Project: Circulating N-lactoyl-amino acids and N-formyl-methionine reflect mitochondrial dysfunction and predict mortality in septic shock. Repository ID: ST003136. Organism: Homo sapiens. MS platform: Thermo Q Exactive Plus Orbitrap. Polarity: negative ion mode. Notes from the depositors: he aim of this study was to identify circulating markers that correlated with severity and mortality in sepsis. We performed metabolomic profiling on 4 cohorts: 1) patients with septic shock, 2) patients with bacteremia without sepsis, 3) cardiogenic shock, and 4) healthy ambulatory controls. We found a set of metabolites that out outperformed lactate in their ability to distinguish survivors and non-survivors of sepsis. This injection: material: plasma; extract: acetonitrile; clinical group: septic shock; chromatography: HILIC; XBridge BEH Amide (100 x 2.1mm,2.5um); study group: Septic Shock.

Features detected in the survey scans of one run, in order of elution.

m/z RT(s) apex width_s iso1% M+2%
471.242 155 1.0e5 9 - -
562.302 155 9.5e4 9 - -
114.056 155 9.3e4 13 - -
283.191 155 9.3e4 13 - -
135.945 155 9.0e4 9 - -
166.984 155 9.0e4 11 - -
463.307 155 8.9e4 14 - -
203.093 155 8.7e4 14 - -
448.624 155 8.5e4 8 - -
260.623 155 8.5e4 7 - -
180.034 155 8.3e4 13 - -
317.124 155 8.2e4 11 - -
301.121 155 7.9e4 12 - -
185.082 155 7.8e4 13 - -
581.240 155 7.6e4 11 - -
343.150 155 7.3e4 8 - -
537.183 155 6.6e4 8 - -
193.035 155 6.4e4 8 - -
170.082 155 6.4e4 8 - -
227.092 155 5.9e4 11 - -
655.068 155 5.8e4 9 - -
128.072 155 4.7e4 12 - -
505.033 156 8.9e5 15 19 38
113.024 156 6.2e5 19 - -
391.137 156 5.3e5 28 - -
470.289 156 2.7e5 12 28 -
253.615 156 2.7e5 8 - -
127.999 156 2.5e5 14 - -
118.041 156 2.5e5 26 - -
262.621 156 2.4e5 8 30 -
161.056 156 2.2e5 14 - -
189.113 156 1.7e5 8 - -
158.950 156 1.7e5 12 - -
253.108 156 1.3e5 9 - -
506.349 156 1.1e5 12 - -
407.112 156 1.1e5 13 - -
125.900 156 9.6e4 15 - -
179.035 156 9.5e4 12 - -
135.030 156 8.1e4 14 - -
183.061 156 7.6e4 19 - -
275.628 156 6.9e4 8 - -
116.035 156 6.9e4 9 - -
179.071 156 6.7e4 11 - -
816.456 156 6.3e4 7 - -
323.019 156 5.8e4 8 - -
307.120 156 5.7e4 5 - -
76.012 156 5.4e4 7 - -
139.051 156 5.3e4 10 - -
85.005 158 1.0e6 39 - -
73.030 158 8.0e5 58 - -
223.061 158 5.2e5 14 - -
112.004 158 5.1e5 11 - -
117.051 158 4.4e5 7 - -
448.334 158 3.5e5 11 - -
446.291 158 3.2e5 12 37 -
507.224 158 2.1e5 12 - -
192.116 158 1.7e5 18 - -
115.944 158 1.7e5 9 - -
167.035 158 1.6e5 18 - -
216.034 158 1.4e5 8 - -
116.063 158 1.4e5 12 - -
271.128 158 1.4e5 6 - -
261.088 158 1.2e5 9 - -
164.002 158 1.2e5 15 - -
158.046 158 1.1e5 13 - -
284.268 158 9.5e4 14 - -
193.072 158 9.2e4 9 - -
201.077 158 9.1e4 12 - -
118.927 158 9.0e4 9 - -
120.012 158 7.5e4 12 - -
303.145 158 7.3e4 13 - -
445.227 158 7.2e4 14 - -
105.038 158 6.3e4 31 - -
144.067 158 4.6e4 12 - -
451.159 159 7.6e5 34 21 -
473.701 159 5.9e5 7 47 -
99.009 159 4.9e5 5 - -
92.291 159 2.4e5 19 - -
370.135 159 2.0e5 19 - -
208.062 159 1.9e5 11 - -
547.203 159 1.7e5 11 - -
369.393 159 1.7e5 15 - -
368.915 159 1.6e5 12 - -
897.622 159 1.4e5 11 57 -
473.140 159 1.3e5 15 - -
219.124 159 1.1e5 12 - -
362.158 159 1.1e5 13 - -
149.046 159 1.1e5 12 - -
173.082 159 1.0e5 17 - -
336.661 159 8.9e4 9 - -
548.232 159 8.7e4 19 - -
553.224 159 8.0e4 8 - -
449.113 159 7.8e4 15 - -
821.480 159 7.4e4 19 - -
105.019 159 7.4e4 17 - -
143.046 159 5.7e4 7 - -
580.314 159 5.0e4 13 - -
737.304 160 2.2e5 10 47 -
484.284 160 1.9e5 18 29 -
133.051 160 1.7e5 32 - -
